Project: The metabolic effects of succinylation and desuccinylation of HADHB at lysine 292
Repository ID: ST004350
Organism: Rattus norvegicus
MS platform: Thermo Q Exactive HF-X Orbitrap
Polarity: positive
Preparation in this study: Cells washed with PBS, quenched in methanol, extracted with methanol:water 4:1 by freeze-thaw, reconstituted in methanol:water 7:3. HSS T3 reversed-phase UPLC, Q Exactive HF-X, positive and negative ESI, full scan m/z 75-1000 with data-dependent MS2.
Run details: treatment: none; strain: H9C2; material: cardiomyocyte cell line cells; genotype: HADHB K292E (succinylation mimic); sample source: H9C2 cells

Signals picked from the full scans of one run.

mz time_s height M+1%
619.416 492 5.0e6 33
807.561 492 1.1e6 -
582.496 495 1.1e6 41
575.391 496 2.7e6 29
554.463 497 9.2e6 31
881.619 502 1.1e6 53
876.666 503 1.7e6 42
832.634 504 3.3e6 57
837.590 504 2.7e6 43
730.573 505 1.3e6 -
853.560 505 1.0e6 57
788.611 505 7.5e6 50
686.539 505 2.7e6 42
809.529 505 2.1e6 38
793.567 506 6.0e6 45
765.512 507 4.2e6 40
728.592 508 1.0e6 -
721.487 509 6.7e6 38
684.564 514 1.0e6 37
677.457 514 6.2e6 35
86.097 518 2.7e6 -
429.241 518 1.4e6 25
413.266 518 1.2e6 27
633.435 519 6.8e6 -
766.570 524 8.6e6 55
796.592 524 6.8e6 -
799.538 524 6.5e6 -
794.565 524 6.4e6 -
744.579 524 6.4e6 -
738.542 524 5.8e6 -
102.128 524 5.5e6 -
101.071 524 5.1e6 -
127.123 524 3.7e6 -
846.654 524 3.7e6 -
146.980 524 3.7e6 -
98.072 524 3.1e6 -
890.680 524 3.1e6 67
888.703 524 2.1e6 21
112.087 524 1.9e6 -
237.978 525 1.0e7 -
429.242 525 8.3e6 -
120.966 525 8.0e6 -
144.982 525 7.4e6 -
79.990 525 6.1e6 -
718.584 525 5.0e6 -
156.042 525 4.2e6 -
373.236 525 4.2e6 -
717.593 525 4.1e6 -
836.616 525 4.1e6 -
116.082 525 3.4e6 -
454.292 525 3.3e6 -
206.077 525 2.8e6 -
729.586 525 2.8e6 -
313.236 526 1.0e7 19
466.329 526 1.0e7 -
154.005 526 9.7e6 -
731.609 526 9.0e6 -
164.067 526 7.7e6 -
707.541 526 7.6e6 -
102.533 526 5.2e6 -
701.565 526 4.9e6 -
702.550 526 4.6e6 -
722.507 526 4.6e6 -
205.017 526 4.2e6 -
372.963 526 4.2e6 -
772.586 526 4.0e6 60
774.605 526 3.8e6 -
689.562 526 3.7e6 -
154.978 526 3.6e6 -
99.532 526 3.6e6 -
747.575 526 3.5e6 62
195.031 526 3.1e6 -
143.981 526 2.6e6 -
148.060 526 2.5e6 -
704.525 526 2.5e6 -
748.527 527 1.1e7 -
153.993 527 1.1e7 -
98.014 527 1.1e7 -
183.010 527 1.1e7 -
104.031 527 1.0e7 -
133.530 527 1.0e7 -
118.047 527 9.9e6 -
133.033 527 9.6e6 -
207.017 527 9.5e6 -
401.765 527 9.0e6 36
242.284 527 8.8e6 -
184.073 527 8.2e6 -
157.988 527 7.9e6 -
99.513 527 7.7e6 -
726.546 527 7.4e6 -
358.368 527 7.4e6 -
478.328 527 7.3e6 -
776.551 527 7.3e6 -
391.780 527 7.0e6 -
198.016 527 6.4e6 -
730.531 527 6.2e6 40
706.605 527 5.7e6 -
121.024 527 5.7e6 -
720.542 527 5.6e6 -
180.045 527 5.5e6 -
114.559 527 5.5e6 -
140.985 527 5.0e6 -
398.761 527 4.6e6 -
385.752 527 4.4e6 -
134.530 527 4.2e6 -
82.023 527 4.1e6 -
241.050 527 3.9e6 -
185.022 527 3.9e6 -
103.032 527 3.8e6 -
399.266 527 3.8e6 -
215.981 527 3.8e6 -
420.763 527 3.7e6 -
394.749 527 3.7e6 -
417.342 527 3.6e6 -
526.314 527 3.5e6 -
393.740 527 3.3e6 59
252.019 527 3.3e6 -
160.984 527 3.2e6 -
371.265 527 3.1e6 -
716.562 527 3.1e6 -
91.009 527 3.1e6 -
775.545 527 2.9e6 -
445.408 527 2.9e6 -
790.540 527 2.8e6 -
723.520 527 2.8e6 -
438.299 527 2.6e6 -
353.309 527 2.6e6 -
433.334 527 2.5e6 -
522.357 527 2.5e6 -
370.963 527 2.5e6 -
158.973 527 2.4e6 -
195.021 527 2.4e6 -
380.337 527 2.2e6 -
418.748 527 2.1e6 -
504.343 527 2.1e6 -
421.769 527 2.1e6 -
84.508 527 2.1e6 -
78.173 527 2.0e6 -
790.624 527 1.9e6 -
98.962 527 1.8e6 -
480.310 527 1.7e6 -
84.511 527 1.6e6 -
78.176 527 1.5e6 -
241.026 527 1.5e6 -
310.162 527 1.5e6 -
746.560 527 9.9e6 48
744.551 527 7.8e6 47
84.045 527 7.2e6 -
407.756 527 6.2e6 68
137.046 527 5.9e6 -
718.542 527 5.3e6 -
396.332 527 4.6e6 -
270.315 527 4.6e6 -
778.577 527 4.2e6 -
237.945 527 3.5e6 -
406.747 527 3.4e6 -
777.566 527 3.2e6 -
343.286 527 3.0e6 -
721.560 527 2.6e6 -
690.553 527 2.6e6 -
361.274 527 2.2e6 -
528.309 527 2.0e6 -
424.777 527 1.6e6 -
171.518 527 1.6e6 -
344.262 528 2.9e6 -
93.504 528 2.6e6 -
764.522 528 2.5e6 -
402.735 528 2.3e6 -
256.264 528 2.2e6 -
432.763 528 2.1e6 -
413.782 528 1.9e6 -
153.077 528 1.6e6 -
84.064 529 7.1e6 -
150.005 529 2.6e6 -
370.355 529 2.6e6 -
278.971 529 2.5e6 -
284.295 529 1.9e6 -
115.087 529 1.6e6 -
89.504 529 1.0e6 -
204.995 530 7.3e6 -
146.165 530 4.0e6 -
166.086 530 2.6e6 -
102.509 530 1.5e6 -
217.980 530 1.4e6 -
247.227 530 1.4e6 -
380.309 530 1.1e6 -
352.306 530 7.5e6 -
130.492 530 6.2e6 -
116.015 530 2.9e6 -
208.991 530 2.2e6 -
348.070 530 1.7e6 -
151.507 530 1.7e6 -
103.508 530 1.3e6 -
115.016 531 3.8e6 -
150.505 531 3.8e6 -
206.991 531 3.7e6 -
120.081 531 1.7e6 -
109.045 532 9.8e5 -
137.037 533 1.6e6 -
96.922 533 9.4e5 -
227.126 533 2.5e6 -
89.024 534 1.2e6 -
309.284 534 1.2e6 -
96.045 534 1.0e6 -
147.031 535 3.6e6 -
307.510 535 2.4e6 -
610.187 535 1.9e6 -
251.000 535 1.1e6 -
151.062 535 9.0e5 -
140.011 536 9.6e6 -
592.987 536 1.4e6 -
296.926 536 5.2e6 -
131.035 536 1.3e6 -
110.011 537 4.0e6 -
236.957 537 2.7e6 -
357.931 537 1.2e6 -
110.028 538 6.1e6 -
110.032 538 2.9e6 -
549.967 538 2.3e6 -
197.018 538 2.0e6 -
238.953 539 1.1e6 -
755.895 539 1.3e6 -
113.107 539 1.2e6 -
241.002 539 1.1e6 -
591.981 540 6.0e6 -
206.040 540 5.2e6 -
90.055 540 5.0e6 -
610.179 540 2.1e6 -
755.805 540 1.6e6 -
834.309 540 1.5e6 -
102.115 542 3.1e6 -
96.961 542 1.2e6 -
163.124 542 1.1e6 -
82.023 542 1.0e6 -
93.602 542 9.4e5 -
933.223 542 2.0e6 -
205.057 542 1.2e6 -
155.994 543 8.9e6 -
238.027 543 8.8e6 -
364.480 543 5.4e6 24
119.523 543 4.1e6 -
150.057 543 2.7e6 -
199.975 543 2.4e6 -
193.006 543 2.2e6 -
107.518 543 1.3e6 -
77.999 544 2.5e6 -
186.118 544 1.1e6 -
88.510 545 7.7e6 -
90.009 545 7.3e6 -
329.935 545 2.5e6 -
208.070 545 1.9e6 -
277.073 545 1.7e6 -
684.198 545 1.4e6 -
277.970 545 1.4e6 -
172.956 545 8.6e6 -
213.983 545 8.5e6 -
138.495 545 7.3e6 -
110.011 545 5.1e6 -
165.983 545 5.0e6 -
145.035 545 5.0e6 -
137.530 545 3.8e6 -
119.025 545 2.1e6 -
194.022 545 2.0e6 -
308.091 545 1.3e6 -
141.014 545 1.2e6 -
239.030 545 1.1e6 -
270.933 545 1.1e6 -
85.089 545 1.1e6 -
440.087 545 1.1e6 -
169.977 546 9.4e6 -
215.011 546 9.0e6 -
105.520 546 4.6e6 -
297.927 546 1.2e6 -
201.986 546 1.1e6 -
137.037 546 9.5e5 -
132.536 546 9.4e5 -
80.050 547 1.1e7 -
97.515 547 7.3e6 -
87.045 547 7.0e6 -
378.957 547 1.8e6 -
196.980 547 1.7e6 -
130.159 547 1.0e6 -
99.014 548 6.2e6 -
370.962 548 3.8e6 -
181.978 548 3.6e6 -
334.882 548 1.3e6 -
313.962 548 1.0e6 -
284.972 548 8.9e5 -
114.526 548 3.5e6 -
174.953 548 2.9e6 -
252.967 548 1.4e6 -
95.061 548 1.0e6 -
190.050 549 3.0e6 -
294.978 549 2.3e6 -
125.530 549 2.2e6 -
166.023 549 1.2e6 -
253.963 549 1.0e6 -
116.524 550 5.1e6 -
332.934 550 2.2e6 -
146.019 551 6.1e6 -
167.998 551 4.2e6 -
99.010 551 1.2e6 -
141.960 551 9.1e5 -
139.497 551 2.3e6 -
185.050 551 1.7e6 -
129.492 551 1.0e6 -
111.537 551 1.0e6 -
519.136 552 1.4e6 -
610.186 553 2.6e6 -
218.984 553 2.4e6 -
202.016 553 2.2e6 -
187.017 553 1.8e6 -
233.960 553 1.2e6 -
135.081 553 9.7e5 -
686.201 553 8.9e5 -
136.940 553 8.9e5 -
247.965 554 1.3e6 -
238.952 554 1.1e6 -
153.011 554 8.8e6 -
124.059 554 1.1e6 -
227.060 555 3.1e6 -
126.535 555 1.4e6 -
143.040 556 2.5e6 -
232.961 556 2.1e6 -
137.988 556 1.9e6 -
140.523 557 1.1e6 -
163.124 557 9.1e5 -
141.014 557 9.8e5 -
237.978 558 9.1e5 -
549.974 559 9.6e5 -
154.004 560 9.0e5 -
115.522 560 2.8e6 -
95.086 560 2.1e6 -
185.021 560 9.6e5 -
77.999 561 2.2e6 -
239.030 561 9.3e5 -
84.045 563 5.7e6 -
165.994 565 3.3e6 -
521.135 565 1.1e6 -
197.022 566 1.7e6 -
90.526 566 9.3e6 -
205.008 572 9.9e5 -
85.077 576 6.5e6 -
87.056 576 1.4e6 -
91.028 579 8.8e5 -
84.081 580 1.1e7 -
80.050 583 9.5e6 -
